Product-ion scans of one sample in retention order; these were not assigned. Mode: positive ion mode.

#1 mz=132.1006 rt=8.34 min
| m/z | rel. int. |
|---|---|
| 86.0950 | 78 |
| 108.9637 | 5 |
| 111.0202 | 5 |
| 113.9376 | 5 |
| 115.9611 | 6 |
| 132.1007 | 100 |

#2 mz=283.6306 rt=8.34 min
| m/z | rel. int. |
|---|---|
| 118.9195 | 41 |
| 136.9314 | 100 |
| 154.9421 | 67 |
| 160.8877 | 35 |
| 178.9998 | 35 |
| 190.8766 | 45 |
| 207.9917 | 35 |
| 210.9689 | 75 |
| 228.9765 | 41 |
| 262.1010 | 41 |

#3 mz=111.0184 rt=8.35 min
| m/z | rel. int. |
|---|---|
| 78.9992 | 30 |
| 87.0037 | 27 |
| 88.0032 | 74 |
| 97.0077 | 100 |
| 97.9988 | 17 |
| 99.0097 | 12 |
| 99.9479 | 12 |
| 100.0149 | 24 |
| 101.0070 | 13 |
| 106.0147 | 21 |

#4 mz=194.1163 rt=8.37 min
| m/z | rel. int. |
|---|---|
| 89.0562 | 6 |
| 125.9671 | 6 |
| 135.0412 | 9 |
| 143.0928 | 8 |
| 151.0913 | 7 |
| 157.0268 | 7 |
| 173.0270 | 9 |
| 182.0665 | 8 |
| 184.0212 | 10 |
| 194.1148 | 100 |

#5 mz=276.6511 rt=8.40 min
| m/z | rel. int. |
|---|---|
| 85.1005 | 74 |
| 123.1167 | 91 |
| 165.0221 | 57 |
| 178.2170 | 61 |
| 184.0741 | 67 |
| 213.9297 | 78 |
| 237.9969 | 85 |
| 252.9513 | 57 |
| 256.0023 | 100 |
| 268.1513 | 87 |

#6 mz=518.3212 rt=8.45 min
| m/z | rel. int. |
|---|---|
| 104.1057 | 29 |
| 146.9811 | 8 |
| 184.0733 | 27 |
| 313.2737 | 10 |
| 459.2491 | 59 |
| 460.2487 | 13 |
| 515.3145 | 17 |
| 515.8180 | 14 |
| 516.3251 | 6 |
| 518.3221 | 100 |

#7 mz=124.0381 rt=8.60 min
| m/z | rel. int. |
|---|---|
| 80.0486 | 5 |
| 84.9539 | 2 |
| 88.0226 | 3 |
| 114.9664 | 2 |
| 115.9576 | 3 |
| 116.9721 | 4 |
| 124.0377 | 100 |

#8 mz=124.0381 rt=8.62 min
| m/z | rel. int. |
|---|---|
| 80.0478 | 5 |
| 84.9592 | 3 |
| 90.9520 | 3 |
| 91.9466 | 2 |
| 96.0419 | 2 |
| 99.9477 | 2 |
| 113.9616 | 2 |
| 115.9626 | 6 |
| 124.0374 | 100 |

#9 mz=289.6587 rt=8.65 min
| m/z | rel. int. |
|---|---|
| 81.0696 | 26 |
| 124.9985 | 30 |
| 184.0725 | 33 |
| 196.9270 | 47 |
| 232.7471 | 26 |
| 240.1020 | 100 |
| 255.9999 | 27 |
| 256.0269 | 31 |
| 280.1331 | 33 |
| 284.0347 | 26 |

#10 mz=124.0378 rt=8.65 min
| m/z | rel. int. |
|---|---|
| 83.0595 | 4 |
| 96.0461 | 2 |
| 106.0254 | 3 |
| 107.0301 | 2 |
| 113.9633 | 4 |
| 115.9632 | 2 |
| 124.0386 | 100 |

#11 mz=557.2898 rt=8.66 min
| m/z | rel. int. |
|---|---|
| 155.0136 | 19 |
| 247.0577 | 23 |
| 293.2231 | 21 |
| 385.2698 | 100 |
| 386.2786 | 27 |
| 413.3029 | 20 |
| 554.3254 | 42 |
| 555.2634 | 29 |
| 555.3018 | 18 |
| 555.3308 | 27 |

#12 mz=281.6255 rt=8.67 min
| m/z | rel. int. |
|---|---|
| 88.0388 | 48 |
| 89.0413 | 38 |
| 106.0452 | 61 |
| 118.9198 | 30 |
| 136.9287 | 80 |
| 154.9371 | 64 |
| 184.0754 | 100 |
| 192.9562 | 34 |
| 210.9689 | 84 |
| 241.8789 | 35 |

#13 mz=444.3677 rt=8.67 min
| m/z | rel. int. |
|---|---|
| 85.0269 | 20 |
| 103.0394 | 4 |
| 135.1098 | 1 |
| 136.9294 | 2 |
| 145.0474 | 6 |
| 204.1257 | 2 |
| 255.1560 | 2 |
| 265.2575 | 3 |
| 367.2907 | 2 |
| 444.3686 | 100 |

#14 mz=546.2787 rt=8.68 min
| m/z | rel. int. |
|---|---|
| 120.9643 | 13 |
| 339.2921 | 32 |
| 441.2439 | 10 |
| 459.2459 | 45 |
| 460.2494 | 12 |
| 475.2106 | 19 |
| 485.2661 | 16 |
| 543.2691 | 13 |
| 544.3358 | 37 |
| 546.2808 | 100 |

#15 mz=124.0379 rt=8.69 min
| m/z | rel. int. |
|---|---|
| 96.0772 | 2 |
| 106.0281 | 5 |
| 107.0306 | 2 |
| 113.9622 | 4 |
| 115.9626 | 5 |
| 124.0372 | 100 |

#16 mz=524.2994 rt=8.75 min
| m/z | rel. int. |
|---|---|
| 88.0376 | 15 |
| 104.1066 | 12 |
| 155.0098 | 11 |
| 184.0726 | 74 |
| 339.2899 | 99 |
| 340.2941 | 27 |
| 419.2525 | 11 |
| 506.2952 | 20 |
| 522.3558 | 100 |
| 524.2998 | 20 |

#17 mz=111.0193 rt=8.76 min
| m/z | rel. int. |
|---|---|
| 78.0009 | 19 |
| 78.9977 | 58 |
| 79.0175 | 19 |
| 87.0040 | 37 |
| 88.0035 | 100 |
| 89.0014 | 20 |
| 97.0114 | 67 |
| 99.0117 | 54 |
| 100.0110 | 85 |
| 109.0175 | 63 |

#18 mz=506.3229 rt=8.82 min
| m/z | rel. int. |
|---|---|
| 104.1054 | 82 |
| 124.9977 | 6 |
| 166.0621 | 11 |
| 184.0720 | 100 |
| 216.0642 | 6 |
| 240.0960 | 7 |
| 365.3019 | 30 |
| 488.3080 | 13 |
| 503.3615 | 10 |
| 506.3256 | 60 |

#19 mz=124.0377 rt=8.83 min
| m/z | rel. int. |
|---|---|
| 80.0469 | 3 |
| 90.9477 | 1 |
| 99.9513 | 1 |
| 113.0057 | 1 |
| 113.9591 | 2 |
| 115.9426 | 1 |
| 115.9619 | 2 |
| 116.9697 | 2 |
| 120.9693 | 1 |
| 124.0380 | 100 |

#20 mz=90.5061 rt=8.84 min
| m/z | rel. int. |
|---|---|
| 77.9994 | 46 |
| 78.9990 | 21 |
| 79.0173 | 23 |
| 87.0018 | 100 |
| 88.0037 | 12 |
| 88.9082 | 5 |

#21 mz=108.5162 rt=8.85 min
| m/z | rel. int. |
|---|---|
| 86.0073 | 80 |
| 87.0030 | 100 |

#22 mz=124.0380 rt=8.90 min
| m/z | rel. int. |
|---|---|
| 80.0448 | 2 |
| 84.9566 | 2 |
| 97.0787 | 3 |
| 100.9390 | 3 |
| 102.9517 | 3 |
| 112.9322 | 3 |
| 113.9704 | 4 |
| 116.9688 | 3 |
| 122.0116 | 3 |
| 124.0374 | 100 |

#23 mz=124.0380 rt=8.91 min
| m/z | rel. int. |
|---|---|
| 82.9893 | 3 |
| 83.0493 | 2 |
| 84.0293 | 2 |
| 84.9558 | 2 |
| 113.9632 | 2 |
| 114.0153 | 2 |
| 115.9423 | 2 |
| 115.9634 | 2 |
| 116.9710 | 3 |
| 124.0381 | 100 |

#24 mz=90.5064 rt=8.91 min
| m/z | rel. int. |
|---|---|
| 77.9970 | 11 |
| 78.9987 | 29 |
| 83.9964 | 8 |
| 87.0029 | 100 |
| 88.0043 | 27 |

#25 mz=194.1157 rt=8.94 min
| m/z | rel. int. |
|---|---|
| 89.0564 | 9 |
| 120.0816 | 10 |
| 133.0872 | 10 |
| 135.0052 | 10 |
| 135.0438 | 34 |
| 136.0434 | 10 |
| 136.0865 | 10 |
| 170.9532 | 8 |
| 184.0116 | 9 |
| 194.1163 | 100 |

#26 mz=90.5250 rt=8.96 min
| m/z | rel. int. |
|---|---|
| 77.9977 | 30 |
| 78.9991 | 44 |
| 79.9945 | 5 |
| 82.9965 | 6 |
| 83.9949 | 7 |
| 87.0031 | 100 |
| 87.9704 | 8 |
| 88.0040 | 89 |
| 88.0244 | 10 |

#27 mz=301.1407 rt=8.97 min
| m/z | rel. int. |
|---|---|
| 91.0542 | 9 |
| 118.0010 | 8 |
| 136.9321 | 8 |
| 147.1177 | 8 |
| 190.9137 | 11 |
| 214.9553 | 8 |
| 228.1538 | 8 |
| 276.0865 | 11 |
| 282.2818 | 9 |
| 301.1418 | 100 |

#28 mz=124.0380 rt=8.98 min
| m/z | rel. int. |
|---|---|
| 80.0483 | 2 |
| 99.9469 | 4 |
| 100.0309 | 1 |
| 109.9470 | 2 |
| 113.9619 | 7 |
| 114.9590 | 1 |
| 115.9620 | 3 |
| 116.9710 | 1 |
| 124.0380 | 100 |

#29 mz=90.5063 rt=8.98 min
| m/z | rel. int. |
|---|---|
| 77.9983 | 25 |
| 78.9988 | 48 |
| 79.0174 | 21 |
| 82.9945 | 19 |
| 87.0036 | 100 |
| 88.0179 | 22 |

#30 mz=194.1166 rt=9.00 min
| m/z | rel. int. |
|---|---|
| 118.9537 | 9 |
| 128.9615 | 7 |
| 130.9902 | 6 |
| 135.0441 | 16 |
| 151.9703 | 10 |
| 154.0286 | 5 |
| 167.9729 | 4 |
| 187.9857 | 7 |
| 194.1187 | 100 |

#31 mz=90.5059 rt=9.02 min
| m/z | rel. int. |
|---|---|
| 77.9976 | 20 |
| 79.0170 | 23 |
| 83.0715 | 13 |
| 87.0030 | 100 |
| 88.0040 | 63 |

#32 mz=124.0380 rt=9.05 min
| m/z | rel. int. |
|---|---|
| 80.0470 | 5 |
| 90.9456 | 2 |
| 97.9916 | 1 |
| 107.0668 | 1 |
| 113.9579 | 2 |
| 115.9619 | 2 |
| 122.0214 | 2 |
| 124.0384 | 100 |

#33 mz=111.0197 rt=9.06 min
| m/z | rel. int. |
|---|---|
| 77.9977 | 22 |
| 78.9983 | 23 |
| 87.0021 | 37 |
| 88.0046 | 100 |
| 90.9570 | 14 |
| 93.0018 | 18 |
| 97.0090 | 36 |
| 100.0127 | 40 |
| 101.0132 | 13 |
| 109.0191 | 24 |

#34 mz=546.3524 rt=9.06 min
| m/z | rel. int. |
|---|---|
| 86.0953 | 4 |
| 146.9807 | 27 |
| 240.1025 | 5 |
| 341.3048 | 20 |
| 342.3116 | 4 |
| 487.2819 | 24 |
| 488.2814 | 5 |
| 543.3420 | 19 |
| 543.8484 | 11 |
| 546.3533 | 100 |

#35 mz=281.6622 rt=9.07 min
| m/z | rel. int. |
|---|---|
| 118.9188 | 20 |
| 125.0003 | 45 |
| 162.9487 | 33 |
| 164.9611 | 19 |
| 174.8988 | 21 |
| 184.0717 | 79 |
| 186.1174 | 25 |
| 240.0992 | 100 |
| 245.9566 | 26 |
| 260.8423 | 20 |

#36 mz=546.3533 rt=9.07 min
| m/z | rel. int. |
|---|---|
| 86.0939 | 5 |
| 146.9794 | 31 |
| 184.0688 | 6 |
| 341.3043 | 28 |
| 487.2794 | 20 |
| 488.2819 | 5 |
| 543.3477 | 6 |
| 543.8535 | 5 |
| 544.3448 | 4 |
| 546.3538 | 100 |

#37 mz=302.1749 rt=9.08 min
| m/z | rel. int. |
|---|---|
| 86.0972 | 17 |
| 174.1344 | 12 |
| 184.0689 | 30 |
| 187.0271 | 13 |
| 221.1053 | 12 |
| 240.0969 | 100 |
| 273.9415 | 12 |
| 281.9000 | 12 |
| 291.1686 | 21 |
| 302.1757 | 12 |

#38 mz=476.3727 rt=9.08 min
| m/z | rel. int. |
|---|---|
| 147.1104 | 13 |
| 180.0458 | 16 |
| 189.1662 | 10 |
| 196.0143 | 10 |
| 299.1450 | 19 |
| 301.0342 | 11 |
| 304.1348 | 10 |
| 309.8289 | 10 |
| 413.9673 | 11 |
| 476.3755 | 100 |

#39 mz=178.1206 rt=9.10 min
| m/z | rel. int. |
|---|---|
| 119.0490 | 6 |
| 122.9060 | 8 |
| 123.0398 | 5 |
| 126.9672 | 7 |
| 131.0000 | 11 |
| 135.9222 | 10 |
| 136.9295 | 8 |
| 153.9337 | 8 |
| 159.9608 | 7 |
| 178.1211 | 100 |

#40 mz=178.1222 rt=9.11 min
| m/z | rel. int. |
|---|---|
| 91.0518 | 6 |
| 119.0486 | 12 |
| 135.9222 | 12 |
| 153.9382 | 13 |
| 161.0753 | 10 |
| 165.0049 | 9 |
| 178.1182 | 100 |

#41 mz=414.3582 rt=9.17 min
| m/z | rel. int. |
|---|---|
| 85.0269 | 14 |
| 133.0996 | 9 |
| 162.9485 | 14 |
| 264.2686 | 9 |
| 272.0755 | 9 |
| 355.2908 | 7 |
| 371.2578 | 15 |
| 385.6797 | 7 |
| 392.2710 | 7 |
| 414.3578 | 100 |

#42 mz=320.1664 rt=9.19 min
| m/z | rel. int. |
|---|---|
| 130.9750 | 21 |
| 133.9781 | 26 |
| 136.9308 | 45 |
| 184.0741 | 64 |
| 198.0865 | 23 |
| 240.1064 | 29 |
| 291.1741 | 100 |
| 302.2355 | 22 |
| 311.6766 | 26 |
| 316.0220 | 27 |

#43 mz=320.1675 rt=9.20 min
| m/z | rel. int. |
|---|---|
| 104.1060 | 65 |
| 124.9978 | 37 |
| 167.0412 | 41 |
| 184.0735 | 57 |
| 230.2222 | 40 |
| 240.1011 | 54 |
| 270.9666 | 38 |
| 291.1723 | 100 |
| 296.0591 | 80 |
| 308.6645 | 62 |

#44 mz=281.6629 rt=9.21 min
| m/z | rel. int. |
|---|---|
| 86.0971 | 25 |
| 104.1041 | 64 |
| 112.9889 | 41 |
| 124.9990 | 41 |
| 136.9335 | 31 |
| 162.9481 | 36 |
| 184.0724 | 100 |
| 202.9603 | 25 |
| 240.0978 | 35 |
| 254.9939 | 23 |

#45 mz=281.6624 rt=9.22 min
| m/z | rel. int. |
|---|---|
| 104.1060 | 58 |
| 112.9904 | 47 |
| 118.9188 | 27 |
| 136.9302 | 35 |
| 162.9448 | 38 |
| 166.0619 | 22 |
| 184.0705 | 100 |
| 192.9586 | 52 |
| 210.9691 | 31 |
| 240.0968 | 35 |

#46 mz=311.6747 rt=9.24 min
| m/z | rel. int. |
|---|---|
| 104.1099 | 48 |
| 184.0737 | 95 |
| 184.9790 | 49 |
| 214.9368 | 56 |
| 238.0001 | 57 |
| 240.1008 | 100 |
| 256.0198 | 73 |
| 267.2670 | 93 |
| 274.0354 | 56 |
| 290.1494 | 45 |

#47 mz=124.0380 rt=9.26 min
| m/z | rel. int. |
|---|---|
| 78.0316 | 2 |
| 83.0591 | 2 |
| 99.9479 | 3 |
| 115.9657 | 3 |
| 116.9750 | 3 |
| 124.0380 | 100 |

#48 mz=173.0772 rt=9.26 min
| m/z | rel. int. |
|---|---|
| 128.1042 | 11 |
| 130.9635 | 8 |
| 131.9484 | 8 |
| 132.8847 | 9 |
| 133.9288 | 6 |
| 134.9578 | 7 |
| 145.9615 | 11 |
| 149.9604 | 11 |
| 155.9738 | 19 |
| 173.0754 | 100 |

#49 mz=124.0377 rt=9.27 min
| m/z | rel. int. |
|---|---|
| 82.0716 | 2 |
| 97.0251 | 1 |
| 99.9469 | 1 |
| 113.9622 | 4 |
| 115.9671 | 3 |
| 116.9766 | 1 |
| 124.0385 | 100 |

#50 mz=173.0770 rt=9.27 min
| m/z | rel. int. |
|---|---|
| 125.9645 | 13 |
| 131.9287 | 20 |
| 132.9257 | 9 |
| 133.9234 | 12 |
| 149.0120 | 16 |
| 149.9408 | 8 |
| 149.9571 | 17 |
| 153.0380 | 18 |
| 167.9462 | 12 |
| 173.0792 | 100 |

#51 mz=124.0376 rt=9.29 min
| m/z | rel. int. |
|---|---|
| 80.0482 | 4 |
| 113.9633 | 8 |
| 115.9584 | 1 |
| 116.9693 | 1 |
| 124.0379 | 100 |

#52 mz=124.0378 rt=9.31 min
| m/z | rel. int. |
|---|---|
| 78.0329 | 5 |
| 80.0463 | 3 |
| 96.0416 | 2 |
| 115.9599 | 2 |
| 116.9726 | 2 |
| 124.0376 | 100 |

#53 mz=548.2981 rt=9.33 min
| m/z | rel. int. |
|---|---|
| 184.0718 | 64 |
| 207.9974 | 32 |
| 341.3011 | 30 |
| 461.2624 | 69 |
| 487.2696 | 12 |
| 487.2920 | 16 |
| 488.9855 | 12 |
| 527.5233 | 12 |
| 546.3512 | 57 |
| 548.2977 | 100 |

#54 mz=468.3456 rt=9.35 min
| m/z | rel. int. |
|---|---|
| 89.0581 | 22 |
| 133.0865 | 16 |
| 283.1711 | 14 |
| 294.3165 | 51 |
| 295.3180 | 15 |
| 312.3204 | 22 |
| 313.3268 | 10 |
| 423.2996 | 10 |
| 451.3606 | 14 |
| 466.3320 | 100 |

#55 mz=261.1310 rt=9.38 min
| m/z | rel. int. |
|---|---|
| 93.0684 | 8 |
| 149.0259 | 11 |
| 223.0516 | 7 |
| 231.9755 | 10 |
| 232.1053 | 10 |
| 238.8782 | 13 |
| 243.8823 | 7 |
| 255.0417 | 10 |
| 259.1637 | 10 |
| 261.1278 | 100 |

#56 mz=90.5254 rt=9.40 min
| m/z | rel. int. |
|---|---|
| 79.0000 | 10 |
| 79.9963 | 10 |
| 82.9938 | 14 |
| 86.9752 | 17 |
| 87.0035 | 100 |
| 88.0040 | 76 |
| 88.0238 | 19 |

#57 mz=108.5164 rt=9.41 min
| m/z | rel. int. |
|---|---|
| 82.9943 | 35 |
| 85.0063 | 81 |
| 87.0049 | 100 |
| 96.0090 | 61 |
| 98.0114 | 67 |
| 98.9483 | 35 |

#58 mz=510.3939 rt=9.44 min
| m/z | rel. int. |
|---|---|
| 86.0940 | 6 |
| 104.1064 | 30 |
| 124.9965 | 12 |
| 183.0401 | 4 |
| 184.0728 | 28 |
| 201.0549 | 5 |
| 306.9344 | 3 |
| 368.7047 | 3 |
| 508.3753 | 48 |
| 510.3921 | 100 |

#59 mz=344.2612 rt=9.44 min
| m/z | rel. int. |
|---|---|
| 107.0902 | 10 |
| 240.2696 | 22 |
| 254.2893 | 10 |
| 264.2686 | 17 |
| 298.2524 | 28 |
| 299.0619 | 10 |
| 327.2404 | 15 |
| 338.9817 | 10 |
| 342.2627 | 11 |
| 344.2605 | 100 |

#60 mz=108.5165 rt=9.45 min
| m/z | rel. int. |
|---|---|
| 77.0031 | 47 |
| 77.9980 | 100 |
| 82.9954 | 38 |
| 86.9951 | 22 |
| 96.0106 | 55 |
| 99.9455 | 65 |

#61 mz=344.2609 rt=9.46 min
| m/z | rel. int. |
|---|---|
| 100.1203 | 14 |
| 184.0626 | 15 |
| 215.2227 | 15 |
| 266.2717 | 18 |
| 298.2475 | 20 |
| 327.2361 | 16 |
| 327.2799 | 17 |
| 342.2676 | 21 |
| 342.3471 | 16 |
| 344.2593 | 100 |

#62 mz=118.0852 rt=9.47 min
| m/z | rel. int. |
|---|---|
| 74.9378 | 5 |
| 76.9301 | 5 |
| 94.9342 | 3 |
| 98.9872 | 5 |
| 107.0156 | 7 |
| 115.9967 | 5 |
| 116.0140 | 12 |
| 118.0850 | 100 |

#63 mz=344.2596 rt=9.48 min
| m/z | rel. int. |
|---|---|
| 106.0836 | 13 |
| 113.0301 | 14 |
| 132.9923 | 12 |
| 134.9649 | 11 |
| 228.8917 | 11 |
| 283.2576 | 12 |
| 302.8976 | 11 |
| 312.1927 | 12 |
| 342.2722 | 16 |
| 344.2593 | 100 |

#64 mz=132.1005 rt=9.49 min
| m/z | rel. int. |
|---|---|
| 83.9960 | 5 |
| 86.0944 | 100 |
| 97.0079 | 12 |
| 112.0146 | 6 |
| 132.0993 | 51 |

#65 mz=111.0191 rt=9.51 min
| m/z | rel. int. |
|---|---|
| 77.9975 | 11 |
| 78.9982 | 36 |
| 87.0034 | 28 |
| 88.0041 | 100 |
| 96.0097 | 25 |
| 97.0077 | 39 |
| 97.9984 | 9 |
| 100.0123 | 13 |
| 106.0155 | 18 |
| 109.0182 | 9 |

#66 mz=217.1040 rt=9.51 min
| m/z | rel. int. |
|---|---|
| 108.9521 | 11 |
| 133.9287 | 13 |
| 142.9523 | 7 |
| 158.0964 | 8 |
| 172.9941 | 9 |
| 174.9603 | 23 |
| 177.9745 | 10 |
| 202.9983 | 11 |
| 204.0574 | 11 |
| 217.1009 | 100 |

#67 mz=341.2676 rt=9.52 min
| m/z | rel. int. |
|---|---|
| 84.0419 | 9 |
| 115.9749 | 9 |
| 136.0045 | 8 |
| 139.1442 | 9 |
| 190.1693 | 9 |
| 298.2574 | 10 |
| 298.8362 | 8 |
| 331.3784 | 8 |
| 339.3028 | 8 |
| 341.2655 | 100 |

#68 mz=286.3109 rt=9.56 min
| m/z | rel. int. |
|---|---|
| 185.0964 | 13 |
| 188.9227 | 14 |
| 195.9003 | 8 |
| 245.0250 | 9 |
| 245.8847 | 14 |
| 251.0085 | 12 |
| 254.8941 | 8 |
| 261.8906 | 16 |
| 275.0908 | 11 |
| 286.3098 | 100 |

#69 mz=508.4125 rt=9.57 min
| m/z | rel. int. |
|---|---|
| 124.9982 | 25 |
| 184.0726 | 43 |
| 375.0777 | 8 |
| 392.0634 | 10 |
| 412.9605 | 8 |
| 470.9760 | 8 |
| 490.4032 | 8 |
| 505.3481 | 12 |
| 506.3280 | 8 |
| 508.4120 | 100 |

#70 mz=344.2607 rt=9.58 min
| m/z | rel. int. |
|---|---|
| 83.0859 | 8 |
| 97.0986 | 10 |
| 111.1166 | 6 |
| 158.9604 | 6 |
| 216.1800 | 6 |
| 240.2673 | 13 |
| 283.2976 | 6 |
| 298.2481 | 6 |
| 327.2354 | 8 |
| 344.2649 | 100 |

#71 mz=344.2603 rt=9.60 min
| m/z | rel. int. |
|---|---|
| 133.9665 | 9 |
| 240.2646 | 8 |
| 241.2703 | 8 |
| 297.2946 | 7 |
| 298.2447 | 7 |
| 302.8922 | 8 |
| 304.2635 | 8 |
| 322.6630 | 10 |
| 342.2509 | 15 |
| 344.2630 | 100 |

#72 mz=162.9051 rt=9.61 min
| m/z | rel. int. |
|---|---|
| 84.9576 | 67 |
| 103.0335 | 80 |
| 143.9604 | 45 |
| 148.0087 | 40 |
| 162.9043 | 100 |

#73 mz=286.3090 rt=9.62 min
| m/z | rel. int. |
|---|---|
| 83.0854 | 13 |
| 181.0649 | 12 |
| 212.0489 | 12 |
| 215.8831 | 16 |
| 233.8940 | 10 |
| 261.8946 | 33 |
| 263.8830 | 10 |
| 279.8996 | 11 |
| 284.3335 | 13 |
| 286.3087 | 100 |

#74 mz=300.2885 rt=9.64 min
| m/z | rel. int. |
|---|---|
| 153.0215 | 9 |
| 196.8638 | 9 |
| 226.8663 | 9 |
| 252.8906 | 9 |
| 257.9010 | 9 |
| 261.0666 | 8 |
| 270.9336 | 11 |
| 283.2629 | 10 |
| 295.6924 | 12 |
| 300.2860 | 100 |

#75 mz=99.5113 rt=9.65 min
| m/z | rel. int. |
|---|---|
| 77.9953 | 71 |
| 78.9947 | 100 |
| 87.0044 | 100 |
| 88.0025 | 97 |

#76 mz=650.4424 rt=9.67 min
| m/z | rel. int. |
|---|---|
| 124.9983 | 6 |
| 184.0723 | 100 |
| 185.0727 | 5 |
| 650.4399 | 51 |

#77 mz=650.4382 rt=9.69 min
| m/z | rel. int. |
|---|---|
| 124.9979 | 5 |
| 184.0715 | 100 |
| 185.0756 | 11 |
| 650.4401 | 57 |

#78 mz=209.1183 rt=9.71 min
| m/z | rel. int. |
|---|---|
| 131.0029 | 33 |
| 135.1206 | 6 |
| 149.0076 | 8 |
| 150.0646 | 18 |
| 155.0904 | 7 |
| 163.0934 | 7 |
| 168.9793 | 9 |
| 172.0987 | 29 |
| 181.1076 | 7 |
| 209.1197 | 100 |

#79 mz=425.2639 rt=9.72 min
| m/z | rel. int. |
|---|---|
| 85.0269 | 6 |
| 113.0201 | 3 |
| 181.0817 | 3 |
| 221.1300 | 3 |
| 282.0952 | 4 |
| 286.7826 | 3 |
| 391.2507 | 3 |
| 422.7644 | 7 |
| 423.7566 | 4 |
| 425.2617 | 100 |

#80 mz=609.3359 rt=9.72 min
| m/z | rel. int. |
|---|---|
| 175.0968 | 5 |
| 221.1173 | 9 |
| 271.7054 | 6 |
| 408.7438 | 5 |
| 416.7524 | 6 |
| 422.2679 | 7 |
| 425.3253 | 16 |
| 426.2719 | 5 |
| 478.3189 | 5 |
| 609.3405 | 100 |

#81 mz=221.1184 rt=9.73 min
| m/z | rel. int. |
|---|---|
| 81.0669 | 12 |
| 112.9910 | 18 |
| 120.0468 | 12 |
| 123.1131 | 15 |
| 131.0006 | 39 |
| 149.0128 | 23 |
| 149.1297 | 20 |
| 167.0245 | 13 |
| 175.0945 | 19 |
| 221.1184 | 100 |

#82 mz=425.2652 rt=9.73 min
| m/z | rel. int. |
|---|---|
| 85.0265 | 9 |
| 131.0013 | 3 |
| 343.7081 | 2 |
| 365.2227 | 2 |
| 368.1997 | 3 |
| 371.7616 | 4 |
| 380.7732 | 2 |
| 398.2649 | 3 |
| 422.7544 | 7 |
| 425.2652 | 100 |

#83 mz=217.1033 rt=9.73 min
| m/z | rel. int. |
|---|---|
| 119.0648 | 7 |
| 121.1005 | 11 |
| 133.9268 | 11 |
| 136.0853 | 8 |
| 149.0100 | 10 |
| 151.9357 | 8 |
| 196.8283 | 14 |
| 197.1149 | 15 |
| 204.0240 | 9 |
| 217.1029 | 100 |

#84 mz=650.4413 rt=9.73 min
| m/z | rel. int. |
|---|---|
| 184.0719 | 100 |
| 185.0794 | 7 |
| 650.4412 | 71 |

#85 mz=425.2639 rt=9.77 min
| m/z | rel. int. |
|---|---|
| 85.0266 | 21 |
| 199.2059 | 17 |
| 269.9727 | 16 |
| 338.0508 | 13 |
| 338.2048 | 17 |
| 361.1960 | 20 |
| 371.2592 | 14 |
| 390.2549 | 32 |
| 423.2881 | 19 |
| 425.2608 | 100 |

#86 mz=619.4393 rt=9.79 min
| m/z | rel. int. |
|---|---|
| 141.9833 | 4 |
| 184.0718 | 5 |
| 220.0121 | 4 |
| 238.1022 | 4 |
| 243.1198 | 4 |
| 398.7607 | 7 |
| 439.3422 | 7 |
| 583.3120 | 6 |
| 616.4718 | 4 |
| 619.4377 | 100 |

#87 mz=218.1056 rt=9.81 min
| m/z | rel. int. |
|---|---|
| 111.1171 | 76 |
| 116.9589 | 67 |
| 119.0840 | 78 |
| 154.9620 | 100 |
| 157.0135 | 67 |
| 166.9827 | 81 |
| 167.0180 | 72 |
| 168.9870 | 67 |
| 174.1091 | 72 |
| 208.0913 | 83 |

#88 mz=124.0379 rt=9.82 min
| m/z | rel. int. |
|---|---|
| 78.0323 | 2 |
| 80.0483 | 2 |
| 101.0242 | 1 |
| 113.9649 | 3 |
| 115.9621 | 1 |
| 122.1360 | 1 |
| 124.0383 | 100 |

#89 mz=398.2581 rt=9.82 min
| m/z | rel. int. |
|---|---|
| 119.0840 | 5 |
| 131.0005 | 9 |
| 149.0151 | 4 |
| 172.0978 | 4 |
| 184.0722 | 4 |
| 203.1797 | 3 |
| 209.1172 | 12 |
| 287.2465 | 4 |
| 343.1951 | 16 |
| 398.2569 | 100 |

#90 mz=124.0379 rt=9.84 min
| m/z | rel. int. |
|---|---|
| 80.0482 | 2 |
| 96.0410 | 1 |
| 106.0261 | 1 |
| 113.9666 | 2 |
| 115.9633 | 1 |
| 122.0070 | 2 |
| 124.0377 | 100 |

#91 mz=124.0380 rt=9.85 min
| m/z | rel. int. |
|---|---|
| 79.0182 | 2 |
| 83.0382 | 2 |
| 83.0598 | 2 |
| 97.0459 | 1 |
| 101.9450 | 1 |
| 114.0050 | 2 |
| 115.9681 | 2 |
| 116.9689 | 2 |
| 117.9284 | 2 |
| 124.0382 | 100 |

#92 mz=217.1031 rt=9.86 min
| m/z | rel. int. |
|---|---|
| 80.9494 | 11 |
| 130.9974 | 21 |
| 135.9919 | 10 |
| 149.0149 | 31 |
| 175.9715 | 10 |
| 178.9968 | 13 |
| 197.0666 | 11 |
| 197.1186 | 48 |
| 206.1258 | 35 |
| 217.1033 | 100 |

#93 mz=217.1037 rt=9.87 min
| m/z | rel. int. |
|---|---|
| 119.0143 | 8 |
| 130.9956 | 10 |
| 133.9324 | 13 |
| 167.0268 | 7 |
| 180.0979 | 7 |
| 192.1207 | 6 |
| 192.9925 | 8 |
| 197.1156 | 18 |
| 206.1163 | 10 |
| 217.1025 | 100 |

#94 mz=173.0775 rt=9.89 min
| m/z | rel. int. |
|---|---|
| 87.0414 | 7 |
| 90.9465 | 4 |
| 131.9278 | 11 |
| 149.9403 | 7 |
| 154.9653 | 8 |
| 173.0771 | 100 |

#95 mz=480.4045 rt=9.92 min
| m/z | rel. int. |
|---|---|
| 85.0265 | 10 |
| 184.0758 | 15 |
| 192.2134 | 9 |
| 218.8450 | 12 |
| 359.1539 | 11 |
| 401.3263 | 11 |
| 402.8811 | 9 |
| 442.2463 | 9 |
| 447.8314 | 12 |
| 480.4071 | 100 |

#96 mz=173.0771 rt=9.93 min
| m/z | rel. int. |
|---|---|
| 107.9502 | 7 |
| 130.0647 | 10 |
| 131.9269 | 5 |
| 131.9917 | 6 |
| 132.1041 | 14 |
| 132.9729 | 7 |
| 133.9333 | 9 |
| 151.9392 | 7 |
| 173.0765 | 100 |

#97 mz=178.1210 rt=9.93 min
| m/z | rel. int. |
|---|---|
| 84.9573 | 5 |
| 94.9011 | 5 |
| 96.8959 | 7 |
| 98.9735 | 4 |
| 104.0689 | 5 |
| 119.0476 | 25 |
| 135.9004 | 6 |
| 137.9214 | 6 |
| 151.9813 | 4 |
| 178.1211 | 100 |

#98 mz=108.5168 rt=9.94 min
| m/z | rel. int. |
|---|---|
| 86.9957 | 100 |
| 92.9535 | 56 |
| 95.0443 | 53 |
| 100.0122 | 83 |

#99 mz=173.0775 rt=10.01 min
| m/z | rel. int. |
|---|---|
| 109.9686 | 6 |
| 130.9604 | 6 |
| 133.9283 | 12 |
| 150.0162 | 6 |
| 150.8983 | 5 |
| 155.9684 | 6 |
| 163.9709 | 7 |
| 167.9500 | 7 |
| 168.9983 | 7 |
| 173.0762 | 100 |

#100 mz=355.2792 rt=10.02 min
| m/z | rel. int. |
|---|---|
| 242.7995 | 10 |
| 265.2717 | 9 |
| 311.9585 | 8 |
| 313.2930 | 11 |
| 314.1599 | 8 |
| 322.0857 | 9 |
| 331.2278 | 11 |
| 331.2989 | 10 |
| 332.3082 | 13 |
| 355.2801 | 100 |

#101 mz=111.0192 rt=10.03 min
| m/z | rel. int. |
|---|---|
| 78.9994 | 34 |
| 87.0031 | 51 |
| 88.0026 | 100 |
| 89.0001 | 32 |
| 92.9968 | 23 |
| 97.0085 | 66 |
| 99.0107 | 36 |
| 100.0115 | 87 |
| 106.0135 | 86 |
| 111.0203 | 52 |

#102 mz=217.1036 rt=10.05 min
| m/z | rel. int. |
|---|---|
| 133.9302 | 17 |
| 134.9272 | 8 |
| 135.9265 | 15 |
| 151.9343 | 11 |
| 174.9943 | 8 |
| 177.0215 | 8 |
| 181.8784 | 6 |
| 182.8956 | 6 |
| 215.2751 | 6 |
| 217.1019 | 100 |

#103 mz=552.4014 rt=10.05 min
| m/z | rel. int. |
|---|---|
| 104.1057 | 39 |
| 136.0645 | 8 |
| 157.1228 | 6 |
| 166.0583 | 8 |
| 184.0707 | 78 |
| 309.9207 | 6 |
| 413.8244 | 7 |
| 534.3926 | 16 |
| 545.7503 | 7 |
| 552.4043 | 100 |

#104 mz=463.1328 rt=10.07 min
| m/z | rel. int. |
|---|---|
| 207.0342 | 41 |
| 223.0690 | 100 |
| 225.0405 | 63 |
| 281.0553 | 48 |
| 297.0803 | 38 |
| 300.0715 | 35 |
| 355.2988 | 30 |
| 371.0993 | 72 |
| 451.2531 | 37 |
| 460.3029 | 46 |

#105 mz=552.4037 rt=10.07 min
| m/z | rel. int. |
|---|---|
| 86.0962 | 15 |
| 104.1080 | 20 |
| 105.0389 | 13 |
| 124.9957 | 17 |
| 184.0708 | 75 |
| 279.9834 | 11 |
| 334.1835 | 12 |
| 411.0318 | 11 |
| 436.2727 | 11 |
| 552.4057 | 100 |

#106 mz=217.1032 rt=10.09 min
| m/z | rel. int. |
|---|---|
| 133.9281 | 4 |
| 133.9670 | 5 |
| 135.9266 | 15 |
| 151.9743 | 7 |
| 161.9740 | 4 |
| 180.9111 | 6 |
| 193.0279 | 5 |
| 194.9526 | 5 |
| 205.0701 | 5 |
| 217.1017 | 100 |

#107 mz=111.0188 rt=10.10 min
| m/z | rel. int. |
|---|---|
| 78.9985 | 46 |
| 87.0014 | 50 |
| 88.0039 | 100 |
| 89.0008 | 23 |
| 91.0074 | 20 |
| 93.0007 | 17 |
| 97.0087 | 67 |
| 97.9987 | 18 |
| 100.0126 | 40 |
| 109.0191 | 40 |

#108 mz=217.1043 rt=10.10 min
| m/z | rel. int. |
|---|---|
| 133.9318 | 31 |
| 135.9255 | 11 |
| 139.9859 | 8 |
| 151.9445 | 10 |
| 153.9376 | 8 |
| 156.0541 | 8 |
| 161.1032 | 9 |
| 174.9684 | 9 |
| 188.1216 | 10 |
| 217.1013 | 100 |

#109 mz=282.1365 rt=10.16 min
| m/z | rel. int. |
|---|---|
| 192.0788 | 15 |
| 215.1103 | 28 |
| 221.1039 | 21 |
| 222.1187 | 28 |
| 229.1196 | 17 |
| 243.1194 | 30 |
| 252.1247 | 100 |
| 253.1315 | 12 |
| 264.1226 | 48 |
| 282.1369 | 77 |

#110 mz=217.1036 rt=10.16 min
| m/z | rel. int. |
|---|---|
| 80.9419 | 5 |
| 133.9290 | 12 |
| 135.9302 | 5 |
| 153.1284 | 6 |
| 174.9614 | 19 |
| 175.9084 | 5 |
| 181.0520 | 5 |
| 209.0900 | 8 |
| 213.1375 | 11 |
| 217.1021 | 100 |

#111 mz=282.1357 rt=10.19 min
| m/z | rel. int. |
|---|---|
| 173.0356 | 12 |
| 214.1031 | 16 |
| 216.9123 | 11 |
| 222.1160 | 31 |
| 243.1170 | 13 |
| 244.8287 | 16 |
| 250.1145 | 12 |
| 252.1259 | 100 |
| 264.1311 | 19 |
| 282.1375 | 22 |

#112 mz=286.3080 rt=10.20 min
| m/z | rel. int. |
|---|---|
| 90.9756 | 14 |
| 115.9603 | 9 |
| 186.9296 | 10 |
| 199.9803 | 9 |
| 239.0365 | 10 |
| 243.8855 | 32 |
| 268.2887 | 12 |
| 276.9347 | 10 |
| 281.8954 | 10 |
| 286.3080 | 100 |

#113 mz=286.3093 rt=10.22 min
| m/z | rel. int. |
|---|---|
| 164.1240 | 57 |
| 216.8899 | 55 |
| 233.9043 | 100 |
| 242.8333 | 71 |
| 244.9928 | 59 |
| 247.8192 | 57 |
| 272.2324 | 92 |
| 276.1752 | 67 |
| 284.2868 | 65 |
| 284.3402 | 55 |

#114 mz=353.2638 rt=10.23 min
| m/z | rel. int. |
|---|---|
| 86.0938 | 17 |
| 111.1143 | 15 |
| 184.0754 | 50 |
| 191.1866 | 15 |
| 238.0747 | 15 |
| 264.2682 | 42 |
| 313.2854 | 26 |
| 351.1857 | 16 |
| 351.2251 | 58 |
| 353.2671 | 100 |

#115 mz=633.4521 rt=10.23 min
| m/z | rel. int. |
|---|---|
| 169.0282 | 7 |
| 169.0475 | 6 |
| 184.0713 | 12 |
| 308.9025 | 6 |
| 353.2651 | 12 |
| 445.8036 | 7 |
| 533.6875 | 6 |
| 587.0497 | 7 |
| 630.5045 | 6 |
| 633.4531 | 100 |

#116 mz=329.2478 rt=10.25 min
| m/z | rel. int. |
|---|---|
| 119.0866 | 11 |
| 145.1019 | 12 |
| 153.0914 | 12 |
| 175.1461 | 17 |
| 187.1520 | 16 |
| 201.1595 | 13 |
| 215.1790 | 14 |
| 313.2769 | 12 |
| 327.1511 | 13 |
| 329.2433 | 100 |

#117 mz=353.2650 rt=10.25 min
| m/z | rel. int. |
|---|---|
| 80.0028 | 9 |
| 132.0961 | 8 |
| 184.0179 | 7 |
| 184.0738 | 34 |
| 222.1085 | 8 |
| 264.2692 | 25 |
| 336.2101 | 7 |
| 343.7916 | 22 |
| 351.2296 | 39 |
| 353.2648 | 100 |

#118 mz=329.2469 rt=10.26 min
| m/z | rel. int. |
|---|---|
| 79.0551 | 12 |
| 81.0700 | 19 |
| 95.0871 | 11 |
| 109.1025 | 21 |
| 133.1003 | 19 |
| 203.1776 | 14 |
| 215.1743 | 11 |
| 311.2355 | 15 |
| 313.2732 | 14 |
| 329.2483 | 100 |

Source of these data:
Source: Mus musculus
Instrument: maXis
This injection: health: autism spectrum disorder model
Data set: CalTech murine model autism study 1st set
